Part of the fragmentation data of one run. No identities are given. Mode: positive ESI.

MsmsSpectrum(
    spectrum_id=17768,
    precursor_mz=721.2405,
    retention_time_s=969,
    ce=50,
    peak_mz=np.array([499.6020]),
    height=np.array([100])
)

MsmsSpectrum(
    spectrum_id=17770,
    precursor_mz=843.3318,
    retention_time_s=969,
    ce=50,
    peak_mz=np.array([553.3065, 654.3564, 767.4376, 768.4413]),
    height=np.array([56, 100, 68, 43])
)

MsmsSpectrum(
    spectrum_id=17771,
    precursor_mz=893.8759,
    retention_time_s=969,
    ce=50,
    peak_mz=np.array([409.7693, 564.2960, 637.3249, 654.3604, 656.3708, 767.4485, 887.8816]),
    height=np.array([48, 45, 58, 100, 64, 89, 80])
)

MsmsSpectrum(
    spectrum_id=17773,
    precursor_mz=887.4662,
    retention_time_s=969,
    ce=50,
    peak_mz=np.array([530.7305]),
    height=np.array([100])
)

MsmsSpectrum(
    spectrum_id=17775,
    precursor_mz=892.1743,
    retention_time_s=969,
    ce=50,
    peak_mz=np.array([592.2915, 654.3611, 696.3969, 772.4201]),
    height=np.array([71, 98, 100, 79])
)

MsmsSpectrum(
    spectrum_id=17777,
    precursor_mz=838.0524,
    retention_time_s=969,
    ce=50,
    peak_mz=np.array([110.0711, 120.0805, 129.1019, 181.0813, 192.0741]),
    height=np.array([100, 45, 62, 32, 35])
)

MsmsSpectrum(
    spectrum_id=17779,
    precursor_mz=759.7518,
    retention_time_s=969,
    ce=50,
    peak_mz=np.array([517.9490, 654.3644, 668.8222]),
    height=np.array([60, 100, 78])
)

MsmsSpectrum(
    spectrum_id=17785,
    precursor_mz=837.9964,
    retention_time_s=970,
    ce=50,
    peak_mz=np.array([109.8217, 110.0716, 120.0815, 150.7718, 170.2570, 228.4289]),
    height=np.array([27, 100, 31, 31, 30, 46])
)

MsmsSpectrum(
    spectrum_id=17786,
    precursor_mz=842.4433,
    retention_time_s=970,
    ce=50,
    peak_mz=np.array([553.3051, 654.3680]),
    height=np.array([66, 100])
)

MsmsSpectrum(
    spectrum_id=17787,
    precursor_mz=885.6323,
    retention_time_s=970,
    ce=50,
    peak_mz=np.array([579.9684]),
    height=np.array([100])
)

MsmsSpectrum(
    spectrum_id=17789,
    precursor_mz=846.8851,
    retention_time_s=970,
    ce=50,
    peak_mz=np.array([400.1642, 561.6338, 605.4066, 767.4557]),
    height=np.array([74, 73, 84, 100])
)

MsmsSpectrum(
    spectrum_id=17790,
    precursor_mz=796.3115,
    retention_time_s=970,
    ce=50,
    peak_mz=np.array([637.3381, 654.3570, 666.0997, 767.4494]),
    height=np.array([72, 100, 73, 100])
)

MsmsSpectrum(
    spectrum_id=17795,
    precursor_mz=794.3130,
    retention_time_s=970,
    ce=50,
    peak_mz=np.array([110.0708, 115.0721, 145.0627, 263.0299, 381.1572, 680.6033]),
    height=np.array([100, 44, 46, 50, 52, 48])
)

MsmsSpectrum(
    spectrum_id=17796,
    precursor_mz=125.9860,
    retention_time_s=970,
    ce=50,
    peak_mz=np.array([49.6343, 64.5901, 74.6451, 84.9596, 108.0449, 119.9109]),
    height=np.array([73, 62, 59, 100, 74, 68])
)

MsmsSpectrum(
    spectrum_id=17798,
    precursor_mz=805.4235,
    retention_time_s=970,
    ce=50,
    peak_mz=np.array([402.8216, 406.0932, 433.7536, 462.4055, 468.7105, 489.1259, 524.2429, 564.2985, 577.6304, 646.9261, 654.3669, 698.7060, 701.6829, 793.6473]),
    height=np.array([86, 86, 83, 100, 96, 76, 85, 76, 85, 78, 79, 78, 78, 78])
)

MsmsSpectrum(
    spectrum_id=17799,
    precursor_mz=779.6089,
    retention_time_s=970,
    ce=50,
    peak_mz=np.array([501.3618]),
    height=np.array([100])
)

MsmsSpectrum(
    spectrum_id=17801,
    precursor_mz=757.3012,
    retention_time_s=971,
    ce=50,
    peak_mz=np.array([400.1611, 412.2271, 467.1888, 553.3118, 554.2794, 637.3461, 654.3600, 655.3621, 656.3594, 693.3915, 696.3831, 708.3671, 737.3999, 742.4154]),
    height=np.array([22, 31, 45, 40, 22, 33, 100, 33, 28, 25, 26, 25, 22, 25])
)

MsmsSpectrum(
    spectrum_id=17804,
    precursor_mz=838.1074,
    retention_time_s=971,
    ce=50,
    peak_mz=np.array([110.0714, 120.0806, 120.4922, 129.1019, 228.4314]),
    height=np.array([100, 66, 35, 61, 51])
)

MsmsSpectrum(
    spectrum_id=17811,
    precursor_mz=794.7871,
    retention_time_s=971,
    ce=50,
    peak_mz=np.array([110.0714, 261.9335, 315.8653, 574.2616]),
    height=np.array([100, 42, 36, 42])
)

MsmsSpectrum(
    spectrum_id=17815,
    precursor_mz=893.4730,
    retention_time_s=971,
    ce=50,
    peak_mz=np.array([400.1628, 417.2165, 524.2454, 553.3025, 554.2981, 654.3536, 749.4426, 767.4506, 768.4560, 820.4830, 880.4473]),
    height=np.array([39, 39, 40, 46, 36, 100, 39, 87, 47, 60, 48])
)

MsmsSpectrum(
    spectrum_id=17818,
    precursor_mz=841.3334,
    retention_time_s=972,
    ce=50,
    peak_mz=np.array([467.1895, 538.2279, 553.3117, 554.2864, 637.3293, 654.3578, 655.3615, 656.3721, 749.4451, 767.4422, 768.4429, 772.4285, 772.9257, 820.4807]),
    height=np.array([32, 26, 45, 28, 30, 100, 34, 25, 28, 83, 38, 27, 24, 29])
)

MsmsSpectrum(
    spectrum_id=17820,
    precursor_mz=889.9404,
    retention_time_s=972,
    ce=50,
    peak_mz=np.array([400.1646, 484.2863, 553.3068, 577.3242, 637.3212, 654.3610, 693.3882, 724.3743, 749.4424, 750.4452, 767.4459, 768.4391, 813.4150, 866.5139]),
    height=np.array([32, 35, 41, 34, 40, 100, 39, 36, 63, 32, 91, 36, 39, 44])
)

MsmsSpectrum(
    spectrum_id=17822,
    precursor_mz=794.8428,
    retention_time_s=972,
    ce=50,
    peak_mz=np.array([411.7065, 446.5037, 459.2198, 620.7158, 622.6921, 623.4352, 624.8973, 689.3978, 701.2505, 707.5695, 748.4107]),
    height=np.array([79, 80, 82, 79, 94, 100, 88, 87, 83, 98, 84])
)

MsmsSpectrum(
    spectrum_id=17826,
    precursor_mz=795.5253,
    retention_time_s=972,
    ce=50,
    peak_mz=np.array([84.0808, 86.0962, 101.1124, 110.0715, 120.0810, 129.1029, 174.8918, 191.1389]),
    height=np.array([73, 65, 29, 100, 36, 41, 31, 34])
)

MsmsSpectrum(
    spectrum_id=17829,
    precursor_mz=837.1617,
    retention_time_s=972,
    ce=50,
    peak_mz=np.array([110.0709, 233.8830, 312.8994, 357.6529, 719.9062, 763.6046]),
    height=np.array([100, 17, 18, 17, 19, 18])
)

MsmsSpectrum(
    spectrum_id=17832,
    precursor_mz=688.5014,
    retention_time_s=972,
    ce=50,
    peak_mz=np.array([591.8219, 660.2503]),
    height=np.array([100, 93])
)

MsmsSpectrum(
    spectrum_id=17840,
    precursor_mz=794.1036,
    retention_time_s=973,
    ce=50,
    peak_mz=np.array([1052.2605, 1957.9316]),
    height=np.array([78, 100])
)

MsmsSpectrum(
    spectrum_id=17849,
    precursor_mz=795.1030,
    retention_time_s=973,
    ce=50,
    peak_mz=np.array([84.0809, 228.4337, 584.5530, 750.6730]),
    height=np.array([100, 82, 76, 80])
)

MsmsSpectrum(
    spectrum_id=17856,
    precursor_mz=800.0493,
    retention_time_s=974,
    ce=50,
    peak_mz=np.array([501.6609, 518.7280, 767.4531]),
    height=np.array([67, 67, 100])
)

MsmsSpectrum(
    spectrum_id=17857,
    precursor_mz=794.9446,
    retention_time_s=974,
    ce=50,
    peak_mz=np.array([85.4355, 100.6307, 103.2546, 211.2549]),
    height=np.array([86, 84, 85, 100])
)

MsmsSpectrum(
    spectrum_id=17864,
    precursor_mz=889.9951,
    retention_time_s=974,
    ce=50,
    peak_mz=np.array([417.2140, 467.1868, 553.3112, 554.2977, 654.3519, 693.3898, 749.4411, 759.9270, 767.4411, 768.4502, 772.4310, 807.4390, 820.4859, 866.5040]),
    height=np.array([29, 33, 36, 28, 100, 28, 33, 28, 95, 26, 31, 27, 27, 41])
)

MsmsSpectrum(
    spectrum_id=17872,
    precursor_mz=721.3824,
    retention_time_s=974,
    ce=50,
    peak_mz=np.array([467.1802, 654.3586]),
    height=np.array([91, 100])
)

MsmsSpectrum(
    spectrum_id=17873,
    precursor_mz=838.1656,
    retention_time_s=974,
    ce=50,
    peak_mz=np.array([1018.5298, 4819.3208]),
    height=np.array([79, 100])
)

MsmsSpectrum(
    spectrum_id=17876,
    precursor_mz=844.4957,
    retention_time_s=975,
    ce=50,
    peak_mz=np.array([538.2346, 553.3142, 654.3615, 655.3503, 767.4536, 842.9133]),
    height=np.array([66, 91, 100, 66, 95, 96])
)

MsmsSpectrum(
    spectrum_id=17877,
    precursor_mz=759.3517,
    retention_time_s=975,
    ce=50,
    peak_mz=np.array([404.8658, 414.5776, 606.0627, 654.3580, 756.0109]),
    height=np.array([73, 77, 77, 100, 81])
)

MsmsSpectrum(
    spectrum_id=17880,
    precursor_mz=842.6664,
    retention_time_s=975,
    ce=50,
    peak_mz=np.array([490.1967, 550.5435, 594.3320, 654.3633, 692.3962, 767.4414, 768.4673, 773.6794]),
    height=np.array([47, 47, 53, 64, 45, 100, 46, 49])
)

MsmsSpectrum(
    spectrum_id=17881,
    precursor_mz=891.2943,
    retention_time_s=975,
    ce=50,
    peak_mz=np.array([467.1882, 484.2873, 524.2480, 553.3081, 637.3356, 654.3545, 655.3638, 656.3669, 749.4427, 767.4427, 768.4496, 813.4174, 820.4778, 866.5079]),
    height=np.array([39, 29, 28, 54, 39, 100, 47, 29, 31, 78, 49, 27, 30, 42])
)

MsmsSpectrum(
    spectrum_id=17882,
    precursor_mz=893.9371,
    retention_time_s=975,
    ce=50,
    peak_mz=np.array([498.2025, 654.3622, 736.4003, 767.4473, 827.6356, 867.5024]),
    height=np.array([46, 100, 58, 95, 54, 64])
)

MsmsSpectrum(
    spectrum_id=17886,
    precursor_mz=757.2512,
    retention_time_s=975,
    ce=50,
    peak_mz=np.array([449.2542, 467.1904, 538.2281, 553.3094, 571.3141, 593.3260, 637.3326, 654.3611, 655.3602, 656.3626, 665.3875, 666.8786, 749.0476]),
    height=np.array([25, 34, 36, 48, 24, 25, 32, 100, 28, 24, 25, 23, 25])
)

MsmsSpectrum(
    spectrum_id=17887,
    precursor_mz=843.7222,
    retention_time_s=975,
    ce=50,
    peak_mz=np.array([441.1858, 494.7992, 553.3094, 607.3571, 637.3425, 654.3567, 767.4388, 768.4413, 795.3957]),
    height=np.array([50, 42, 78, 46, 62, 76, 100, 45, 52])
)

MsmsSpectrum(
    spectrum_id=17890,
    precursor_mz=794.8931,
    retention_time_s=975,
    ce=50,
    peak_mz=np.array([110.0715, 252.8681, 567.7955, 595.6153, 783.0154, 789.1919]),
    height=np.array([85, 95, 88, 86, 91, 100])
)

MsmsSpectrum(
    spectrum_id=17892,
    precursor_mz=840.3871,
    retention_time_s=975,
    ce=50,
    peak_mz=np.array([497.2096, 538.2291, 553.3093, 654.3623, 734.6657, 767.4427]),
    height=np.array([46, 44, 42, 76, 39, 100])
)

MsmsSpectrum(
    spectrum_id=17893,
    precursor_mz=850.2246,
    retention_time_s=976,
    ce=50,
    peak_mz=np.array([553.2999, 767.4427, 778.1723]),
    height=np.array([84, 93, 100])
)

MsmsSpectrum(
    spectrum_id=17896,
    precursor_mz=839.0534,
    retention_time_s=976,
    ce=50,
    peak_mz=np.array([110.0711, 120.0811, 129.1024, 136.0759]),
    height=np.array([100, 58, 73, 45])
)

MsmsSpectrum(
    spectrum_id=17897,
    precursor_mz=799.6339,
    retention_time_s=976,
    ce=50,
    peak_mz=np.array([654.3549, 767.4446, 780.6495, 794.4273]),
    height=np.array([99, 100, 46, 50])
)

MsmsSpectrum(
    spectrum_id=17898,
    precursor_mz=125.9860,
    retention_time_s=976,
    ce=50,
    peak_mz=np.array([40.6104, 40.7742, 46.2767, 47.3239, 88.6518, 108.0449, 115.2595, 116.0463]),
    height=np.array([56, 62, 65, 66, 59, 100, 57, 56])
)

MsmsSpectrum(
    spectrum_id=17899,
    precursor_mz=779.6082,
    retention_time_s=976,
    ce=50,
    peak_mz=np.array([422.5187, 445.8177, 457.8088, 476.6493, 498.1433, 512.7196, 521.3572, 536.8969, 584.3499, 618.5168, 624.2121, 633.5795, 718.7803, 755.3704]),
    height=np.array([80, 77, 86, 77, 78, 84, 77, 86, 78, 100, 97, 76, 99, 76])
)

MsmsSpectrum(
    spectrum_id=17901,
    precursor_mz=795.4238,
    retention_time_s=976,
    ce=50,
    peak_mz=np.array([87.9150, 110.0716, 148.8862, 162.8120, 552.5768, 599.5898]),
    height=np.array([32, 100, 35, 44, 37, 36])
)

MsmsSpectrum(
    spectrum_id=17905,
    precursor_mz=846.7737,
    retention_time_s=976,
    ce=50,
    peak_mz=np.array([473.5508, 538.2295, 654.3575, 767.4407, 774.7404]),
    height=np.array([45, 47, 100, 74, 43])
)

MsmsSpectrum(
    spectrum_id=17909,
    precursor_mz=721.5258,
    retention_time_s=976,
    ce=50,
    peak_mz=np.array([690.3676]),
    height=np.array([100])
)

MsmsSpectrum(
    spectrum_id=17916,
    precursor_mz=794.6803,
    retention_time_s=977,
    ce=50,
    peak_mz=np.array([83.5317, 87.7442, 104.0809, 110.0715, 153.5047, 185.6712, 647.7030]),
    height=np.array([83, 86, 79, 100, 69, 78, 76])
)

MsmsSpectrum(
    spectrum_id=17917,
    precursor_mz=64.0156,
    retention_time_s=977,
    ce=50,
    peak_mz=np.array([61.6497]),
    height=np.array([100])
)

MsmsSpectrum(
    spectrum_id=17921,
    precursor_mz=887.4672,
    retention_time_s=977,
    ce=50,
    peak_mz=np.array([470.1334]),
    height=np.array([100])
)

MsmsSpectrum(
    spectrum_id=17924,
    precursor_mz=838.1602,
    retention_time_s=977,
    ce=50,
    peak_mz=np.array([110.0715, 150.6927, 220.4696, 625.2851]),
    height=np.array([100, 37, 33, 41])
)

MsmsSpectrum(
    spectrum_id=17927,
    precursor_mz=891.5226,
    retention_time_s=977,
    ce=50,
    peak_mz=np.array([467.1862, 524.2474, 538.2227, 553.3043, 637.3361, 654.3591, 655.3652, 656.3654, 749.4339, 767.4368, 768.4424, 772.4288, 813.4160, 866.5040]),
    height=np.array([47, 33, 35, 63, 34, 79, 59, 46, 37, 100, 47, 36, 33, 46])
)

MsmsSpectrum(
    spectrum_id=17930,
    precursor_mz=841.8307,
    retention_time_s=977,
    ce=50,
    peak_mz=np.array([445.2088, 467.1881, 524.2469, 538.2266, 553.3094, 554.2966, 637.3310, 654.3565, 655.3618, 749.4388, 767.4412, 768.4411, 820.4871, 821.4811]),
    height=np.array([23, 26, 34, 25, 39, 24, 34, 100, 26, 32, 77, 59, 36, 21])
)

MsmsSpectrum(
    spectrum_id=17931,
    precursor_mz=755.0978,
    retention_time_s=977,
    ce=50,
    peak_mz=np.array([92.8853, 96.1392, 118.3760, 122.0086, 171.3619, 209.6075, 228.4304, 244.8231, 296.6692, 464.6485]),
    height=np.array([50, 56, 54, 55, 59, 58, 100, 57, 59, 62])
)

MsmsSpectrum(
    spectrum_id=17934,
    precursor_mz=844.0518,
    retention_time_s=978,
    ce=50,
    peak_mz=np.array([443.2708, 637.3261, 654.3619, 749.4410, 767.4379]),
    height=np.array([40, 43, 100, 52, 87])
)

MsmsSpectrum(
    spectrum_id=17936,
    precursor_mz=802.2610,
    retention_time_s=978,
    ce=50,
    peak_mz=np.array([424.6054]),
    height=np.array([100])
)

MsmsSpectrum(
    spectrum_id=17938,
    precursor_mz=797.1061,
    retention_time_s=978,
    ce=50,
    peak_mz=np.array([467.1904, 524.2437, 538.2252, 553.3105, 593.3295, 637.3231, 654.3571, 655.3647, 693.3790, 749.4493, 767.4417, 768.4425, 772.4204, 772.9224]),
    height=np.array([34, 31, 35, 49, 27, 26, 99, 41, 24, 36, 100, 46, 32, 26])
)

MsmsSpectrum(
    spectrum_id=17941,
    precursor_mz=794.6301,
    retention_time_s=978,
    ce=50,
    peak_mz=np.array([84.0807, 86.0961, 110.0713, 211.7523, 388.1223]),
    height=np.array([91, 80, 100, 64, 59])
)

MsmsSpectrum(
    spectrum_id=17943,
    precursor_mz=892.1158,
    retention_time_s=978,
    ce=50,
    peak_mz=np.array([441.1988, 505.3444, 655.3606, 767.4413, 772.4194, 794.4140, 867.5059, 888.7006]),
    height=np.array([61, 60, 83, 100, 71, 60, 60, 60])
)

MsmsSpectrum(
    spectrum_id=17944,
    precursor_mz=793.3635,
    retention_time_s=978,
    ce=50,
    peak_mz=np.array([126.3957, 152.5786]),
    height=np.array([84, 100])
)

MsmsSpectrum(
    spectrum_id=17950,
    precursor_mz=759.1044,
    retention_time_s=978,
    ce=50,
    peak_mz=np.array([571.8179]),
    height=np.array([100])
)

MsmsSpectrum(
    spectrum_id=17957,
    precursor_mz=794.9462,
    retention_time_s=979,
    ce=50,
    peak_mz=np.array([84.0808, 110.0714, 120.0815, 223.8409, 356.0628, 450.7949]),
    height=np.array([56, 100, 45, 40, 43, 50])
)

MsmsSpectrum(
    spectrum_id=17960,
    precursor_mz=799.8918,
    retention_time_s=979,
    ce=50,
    peak_mz=np.array([513.7413, 553.3036, 636.8533, 767.4401, 772.9252, 795.3871]),
    height=np.array([49, 65, 53, 56, 56, 100])
)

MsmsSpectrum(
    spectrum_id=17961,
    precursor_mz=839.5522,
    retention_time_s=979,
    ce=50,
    peak_mz=np.array([93.0442, 110.0711, 120.0812, 129.1028, 315.3776, 401.6552, 457.4175, 701.7573]),
    height=np.array([15, 100, 34, 28, 12, 11, 12, 11])
)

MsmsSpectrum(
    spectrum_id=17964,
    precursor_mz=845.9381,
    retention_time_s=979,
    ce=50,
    peak_mz=np.array([679.0318]),
    height=np.array([100])
)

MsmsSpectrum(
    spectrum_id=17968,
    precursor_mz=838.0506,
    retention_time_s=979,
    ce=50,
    peak_mz=np.array([110.0716, 129.1023, 170.8732, 341.4016]),
    height=np.array([100, 54, 41, 40])
)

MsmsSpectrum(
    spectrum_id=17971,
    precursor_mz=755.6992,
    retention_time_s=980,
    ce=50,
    peak_mz=np.array([89.9899, 96.8134, 156.0813, 739.8845]),
    height=np.array([82, 87, 100, 85])
)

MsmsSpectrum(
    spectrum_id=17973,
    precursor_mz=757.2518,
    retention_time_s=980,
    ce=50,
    peak_mz=np.array([412.2279, 467.1857, 538.2263, 553.3104, 568.2763, 607.3644, 621.3362, 637.3372, 654.3635, 655.3616, 656.3637, 668.3438, 734.6725, 737.3989]),
    height=np.array([28, 26, 29, 38, 25, 31, 25, 41, 100, 49, 27, 27, 29, 39])
)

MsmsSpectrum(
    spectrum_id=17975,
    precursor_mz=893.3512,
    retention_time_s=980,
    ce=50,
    peak_mz=np.array([553.3092, 610.3126, 654.3566, 667.3298, 749.4458, 767.4454, 768.4709, 864.9604]),
    height=np.array([76, 48, 100, 43, 50, 92, 53, 74])
)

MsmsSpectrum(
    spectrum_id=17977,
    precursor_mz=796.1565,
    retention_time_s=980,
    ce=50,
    peak_mz=np.array([610.8886]),
    height=np.array([100])
)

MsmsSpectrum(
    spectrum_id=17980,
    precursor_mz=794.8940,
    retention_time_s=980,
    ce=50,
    peak_mz=np.array([84.0806, 94.1236, 110.0714, 184.9052, 194.8230, 235.7838, 562.6948]),
    height=np.array([65, 70, 100, 54, 58, 60, 64])
)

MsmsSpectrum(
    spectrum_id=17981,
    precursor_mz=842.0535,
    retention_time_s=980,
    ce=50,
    peak_mz=np.array([441.1959, 467.1895, 538.2268, 553.3122, 654.3564, 655.3602, 656.3711, 693.3788, 749.4357, 767.4497, 768.4487, 772.4293, 772.9259, 820.4857]),
    height=np.array([27, 31, 31, 35, 100, 30, 26, 36, 32, 58, 39, 36, 35, 33])
)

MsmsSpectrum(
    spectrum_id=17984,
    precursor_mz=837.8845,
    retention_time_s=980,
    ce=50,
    peak_mz=np.array([110.0715, 266.1275, 272.7336, 373.7755, 483.5561]),
    height=np.array([100, 28, 28, 31, 28])
)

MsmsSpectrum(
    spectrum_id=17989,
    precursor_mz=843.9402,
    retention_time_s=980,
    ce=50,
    peak_mz=np.array([467.1919, 475.9622, 546.2630, 553.2983, 654.3628, 714.3562, 767.4421, 772.9232, 813.4326, 820.4802]),
    height=np.array([66, 38, 43, 52, 100, 48, 92, 65, 47, 83])
)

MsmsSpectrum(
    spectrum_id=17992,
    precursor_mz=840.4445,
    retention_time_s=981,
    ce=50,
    peak_mz=np.array([524.2421, 547.9142, 636.8424, 637.3480, 654.3606, 703.3478, 767.4514, 772.4325, 795.4204, 803.9308, 824.3828, 833.1018]),
    height=np.array([37, 38, 44, 47, 100, 37, 91, 46, 39, 41, 49, 37])
)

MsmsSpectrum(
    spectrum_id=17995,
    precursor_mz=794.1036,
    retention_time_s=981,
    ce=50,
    peak_mz=np.array([110.0721, 149.8881, 203.9608, 416.8782, 651.7426]),
    height=np.array([96, 92, 98, 83, 100])
)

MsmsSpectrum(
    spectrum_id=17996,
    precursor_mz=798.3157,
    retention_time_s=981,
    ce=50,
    peak_mz=np.array([654.3582, 745.2984]),
    height=np.array([100, 66])
)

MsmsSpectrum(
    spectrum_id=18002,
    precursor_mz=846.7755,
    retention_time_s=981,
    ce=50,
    peak_mz=np.array([654.3589, 767.4412]),
    height=np.array([81, 100])
)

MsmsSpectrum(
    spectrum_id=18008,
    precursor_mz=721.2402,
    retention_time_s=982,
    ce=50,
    peak_mz=np.array([510.8761, 654.3563]),
    height=np.array([63, 100])
)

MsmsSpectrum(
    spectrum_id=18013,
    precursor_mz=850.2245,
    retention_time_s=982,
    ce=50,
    peak_mz=np.array([654.3603]),
    height=np.array([100])
)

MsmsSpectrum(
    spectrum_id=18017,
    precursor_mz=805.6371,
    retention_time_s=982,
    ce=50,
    peak_mz=np.array([470.2689]),
    height=np.array([100])
)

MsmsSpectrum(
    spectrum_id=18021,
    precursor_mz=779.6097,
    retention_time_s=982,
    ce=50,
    peak_mz=np.array([441.0185]),
    height=np.array([100])
)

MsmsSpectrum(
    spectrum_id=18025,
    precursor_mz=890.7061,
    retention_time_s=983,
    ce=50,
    peak_mz=np.array([467.1906, 524.2504, 553.3099, 637.3327, 654.3573, 655.3611, 693.3833, 749.4462, 767.4423, 768.4473, 772.4265, 772.9281, 820.4885, 866.5131]),
    height=np.array([39, 27, 58, 26, 97, 32, 28, 33, 100, 42, 29, 30, 26, 38])
)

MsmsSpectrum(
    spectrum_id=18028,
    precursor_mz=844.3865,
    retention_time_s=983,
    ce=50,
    peak_mz=np.array([654.3541, 767.4406]),
    height=np.array([68, 100])
)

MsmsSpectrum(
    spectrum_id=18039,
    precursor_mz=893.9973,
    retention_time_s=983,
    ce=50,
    peak_mz=np.array([400.1595, 414.1653, 497.2138, 553.3152, 696.3400, 767.4392]),
    height=np.array([59, 69, 53, 65, 59, 100])
)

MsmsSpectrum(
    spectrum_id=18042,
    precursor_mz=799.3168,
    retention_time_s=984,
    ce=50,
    peak_mz=np.array([573.2975, 654.3558, 749.4416, 767.4454, 791.9549]),
    height=np.array([44, 100, 50, 86, 56])
)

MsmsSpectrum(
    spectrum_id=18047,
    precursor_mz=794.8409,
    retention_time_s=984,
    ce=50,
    peak_mz=np.array([84.0809, 108.0558, 110.0717, 227.8193, 579.2108, 659.9416]),
    height=np.array([81, 55, 100, 64, 66, 67])
)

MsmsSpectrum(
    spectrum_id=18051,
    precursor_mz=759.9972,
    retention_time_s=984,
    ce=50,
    peak_mz=np.array([759.7138, 767.4420, 866.5087, 1023.5991, 1036.5699, 1159.2123, 1463.3635, 4381.3184]),
    height=np.array([90, 75, 95, 79, 100, 77, 92, 88])
)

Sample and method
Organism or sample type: Homo sapiens (uninfected)
Acquired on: Thermo Orbitrap Exploris 240
Material: red blood cells
Health: uninfected
Time: 8 h
Treatment: vehicle (DMSO)
This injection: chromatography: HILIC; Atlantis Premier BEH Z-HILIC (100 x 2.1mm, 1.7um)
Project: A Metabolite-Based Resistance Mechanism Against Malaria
